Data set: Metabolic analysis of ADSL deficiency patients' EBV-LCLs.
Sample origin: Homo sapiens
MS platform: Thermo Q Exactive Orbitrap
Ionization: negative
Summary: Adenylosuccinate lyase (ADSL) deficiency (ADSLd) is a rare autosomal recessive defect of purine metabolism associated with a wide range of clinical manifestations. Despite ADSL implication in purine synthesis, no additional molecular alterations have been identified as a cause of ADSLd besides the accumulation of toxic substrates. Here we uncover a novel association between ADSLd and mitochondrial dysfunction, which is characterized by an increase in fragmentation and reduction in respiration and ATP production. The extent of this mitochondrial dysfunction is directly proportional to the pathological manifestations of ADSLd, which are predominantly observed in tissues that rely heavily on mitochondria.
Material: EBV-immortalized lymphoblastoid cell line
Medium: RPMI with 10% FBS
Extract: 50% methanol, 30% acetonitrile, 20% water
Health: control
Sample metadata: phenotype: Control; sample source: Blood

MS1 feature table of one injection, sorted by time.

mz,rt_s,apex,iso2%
98.025,8,3.6e5,-
142.051,10,1.1e5,-
102.056,11,5.0e5,-
125.900,11,9.5e4,-
95.980,14,2.9e5,-
86.000,14,1.4e5,-
154.943,14,7.2e4,-
98.025,17,3.6e5,-
105.936,19,4.3e5,-
123.902,19,3.1e5,-
89.025,20,6.7e5,-
84.009,21,7.9e5,-
146.966,21,5.3e5,-
219.186,21,1.1e5,-
222.765,22,9.5e4,-
156.943,22,8.8e4,-
89.025,25,6.4e5,-
125.900,26,1.1e5,-
102.056,30,5.0e5,-
196.867,31,7.9e4,-
144.975,36,4.9e5,-
178.815,36,8.3e4,-
100.041,39,2.5e5,-
76.970,40,2.1e5,-
78.919,40,2.1e5,-
219.186,40,9.9e4,-
80.012,41,3.4e5,-
98.025,44,3.8e5,-
84.009,45,8.1e5,-
103.999,45,5.4e5,-
142.051,45,1.3e5,-
171.848,45,8.7e4,-
156.943,49,8.4e4,-
214.833,52,6.1e4,-
80.917,53,2.5e5,-
125.900,53,1.3e5,-
219.185,53,9.7e4,-
84.009,54,8.3e5,-
73.030,54,4.4e5,-
98.025,54,3.6e5,-
156.943,57,7.9e4,-
224.763,57,6.5e4,-
76.970,58,2.1e5,-
219.187,58,1.2e5,-
167.852,62,1.7e5,-
144.975,64,4.8e5,-
115.040,67,4.0e5,-
219.190,67,6.1e4,-
80.917,69,2.5e5,-
110.000,71,8.9e4,-
243.088,72,6.3e4,-
821.535,73,1.6e5,-
799.551,73,1.5e5,-
814.564,73,1.4e5,-
795.520,73,1.2e5,-
823.549,73,1.0e5,-
330.172,73,1.0e5,-
489.278,74,7.2e5,-
883.537,74,7.1e5,-
473.283,74,6.9e5,-
773.535,74,6.2e5,-
786.531,74,5.5e5,-
775.550,74,3.7e5,-
812.547,74,3.4e5,-
861.551,74,3.1e5,27
666.061,74,2.5e5,-
273.128,74,2.2e5,-
745.505,74,1.9e5,-
810.531,74,1.9e5,-
857.520,74,1.7e5,-
819.520,74,1.6e5,-
797.535,74,1.6e5,-
719.489,74,1.5e5,-
134.895,74,1.3e5,-
771.520,74,1.1e5,-
832.515,74,1.1e5,-
535.284,74,1.1e5,-
758.500,74,6.8e4,-
425.259,76,4.0e5,-
760.515,76,3.4e5,87
421.227,76,2.3e5,-
125.900,76,2.3e5,-
859.536,76,1.9e5,-
465.305,76,1.8e5,-
833.520,76,1.3e5,-
777.559,76,9.9e4,-
349.242,76,8.4e4,-
79.956,76,8.1e4,-
337.206,77,9.2e5,-
381.232,77,7.0e5,-
321.211,77,5.5e5,-
295.175,77,3.8e5,-
469.284,77,2.0e5,-
305.216,77,1.9e5,-
768.556,77,1.6e5,-
485.280,77,1.4e5,-
513.310,77,1.1e5,-
397.333,77,8.6e4,-
826.563,77,8.4e4,-
365.343,77,7.6e4,-
